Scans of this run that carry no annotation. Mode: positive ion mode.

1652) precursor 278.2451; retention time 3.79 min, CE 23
54.0792   464
57.9961   497
88.0217   474
104.0868   459
202.0896   818
274.9773   408
278.2462   999

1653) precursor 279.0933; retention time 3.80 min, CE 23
54.8958   61
82.9868   59
89.0708   63
173.9807   61
221.8320   52
228.9648   72
251.7804   54
279.0930   999

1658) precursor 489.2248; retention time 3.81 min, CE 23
305.7592   54
363.2080   54
377.4112   53
439.1667   67
445.2088   61
489.2252   999

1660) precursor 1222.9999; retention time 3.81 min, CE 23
228.9621   805
342.0912   999
509.4381   978
572.3596   873
966.7642   893

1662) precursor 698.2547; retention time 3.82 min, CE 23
144.9294   507
202.0894   999
214.1875   491
221.0864   470
226.0477   497
295.1039   690
374.0412   463
530.8041   475

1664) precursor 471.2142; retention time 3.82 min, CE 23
62.4223   169
69.1947   135
75.2525   145
77.3453   139
158.5838   135
193.2471   152
235.9761   147
251.5496   138
273.3731   138
471.2129   999

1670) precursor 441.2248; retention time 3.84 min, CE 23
109.1444   37
136.0369   39
147.9949   36
233.0611   37
429.1303   31
441.2247   999

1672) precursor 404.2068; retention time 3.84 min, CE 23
108.8469   470
133.1441   475
146.9815   474
202.0896   999
258.7151   615
342.9991   551
360.6902   469

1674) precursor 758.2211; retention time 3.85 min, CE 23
80.9479   94
149.0451   134
167.0556   98
202.0895   98
221.0848   140
225.0428   79
228.9680   128
239.0951   108
281.0507   367
299.0614   999
341.0186   140
355.0699   421
359.0279   332
415.0360   433
429.0880   647
475.0026   66
503.1078   472
758.2214   70

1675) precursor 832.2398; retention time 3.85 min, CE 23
199.1402   89
221.0844   158
239.0950   196
270.3076   101
272.3120   106
281.0514   151
299.0619   300
355.0695   999
415.0369   201
429.0879   151

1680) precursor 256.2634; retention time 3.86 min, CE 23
256.2631   999

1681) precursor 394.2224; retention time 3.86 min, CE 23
51.3274   677
55.2372   848
56.3044   677
72.4649   732
100.7035   999
126.8980   742
135.5866   699
151.8977   702
250.4249   772

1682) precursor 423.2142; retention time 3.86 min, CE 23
88.0612   53
142.8587   50
228.9644   54
288.0737   51
347.0132   51
350.1015   58
423.2139   999

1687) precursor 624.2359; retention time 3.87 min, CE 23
78.9638   574
109.9106   471
202.0894   999
203.9793   486
249.0282   681
291.8152   546
295.1616   545
456.1051   633
534.7531   545
575.8630   508

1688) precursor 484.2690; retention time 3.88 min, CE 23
85.0946   212
189.7933   270
228.9627   298
230.0238   229
390.7686   247
484.2756   999

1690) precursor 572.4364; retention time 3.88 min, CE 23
83.9738   195
90.8727   186
113.1096   185
142.8277   226
174.8189   172
202.0777   999
254.2119   217
256.1950   177
271.9320   212

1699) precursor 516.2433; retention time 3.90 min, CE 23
80.9413   37
202.0780   140
270.9381   38
457.2330   59
485.2552   43
516.2432   999

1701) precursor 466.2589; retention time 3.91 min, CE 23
60.0785   241
63.0067   253
202.0776   999
203.0820   258

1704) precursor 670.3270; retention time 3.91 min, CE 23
202.0778   999
203.0852   151
228.9622   170
242.2654   137
473.7160   157
543.9628   176

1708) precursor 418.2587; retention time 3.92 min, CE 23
120.1516   285
154.1853   222
202.0782   999
203.0840   376
227.2222   235
285.9936   239
299.3444   232
341.0204   215
344.9868   234
363.1725   542

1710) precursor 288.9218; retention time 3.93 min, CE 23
85.9934   639
169.1264   684
220.9348   933
228.9656   999

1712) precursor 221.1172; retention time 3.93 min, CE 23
90.9768   107
165.0546   39
221.1171   999

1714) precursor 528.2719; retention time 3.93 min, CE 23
86.9945   892
143.8404   962
143.9137   985
170.8444   999
178.9669   963
179.0260   979
332.1165   858

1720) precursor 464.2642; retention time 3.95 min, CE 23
112.0798   898
180.9683   947
316.2343   996
374.1140   999
374.4262   988

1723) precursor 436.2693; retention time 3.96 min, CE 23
68.0053   460
88.9782   996
136.1283   506
164.1512   536
188.1117   501
202.0894   999
228.9658   816

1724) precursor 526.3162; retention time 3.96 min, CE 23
64.9259   256
88.9782   409
97.0296   248
116.8364   264
228.9635   999
253.0358   253
273.3036   288
324.3596   321
385.2740   567
480.4825   296

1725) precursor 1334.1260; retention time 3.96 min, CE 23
199.7983   595
202.0895   999
204.9731   478
228.9636   996
235.9296   527
506.1645   600
660.7982   499
1016.5060   608
1231.8716   518
1258.0098   503

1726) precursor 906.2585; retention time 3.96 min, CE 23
95.8649   310
202.0895   593
232.7398   415
279.9347   312
301.3557   338
336.9897   383
344.2288   296
355.0709   622
414.2683   357
429.0885   999
473.5134   326
479.3623   293
742.4564   322

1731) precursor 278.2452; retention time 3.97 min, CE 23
77.4536   518
81.1858   495
87.3576   489
228.9628   708
231.5648   519
278.2458   999

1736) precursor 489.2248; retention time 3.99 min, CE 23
109.9556   40
120.9456   37
202.1314   37
312.2319   42
484.9957   52
489.2254   999

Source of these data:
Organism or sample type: Homo sapiens
Acquired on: Thermo Orbitrap Exploris 240
Sample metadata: treatment: HCMV infection (TB40/E-GFP); time: 72 hours post infection; strain: HFF-hTERT fibroblasts; material: cultured fibroblast cells
Title: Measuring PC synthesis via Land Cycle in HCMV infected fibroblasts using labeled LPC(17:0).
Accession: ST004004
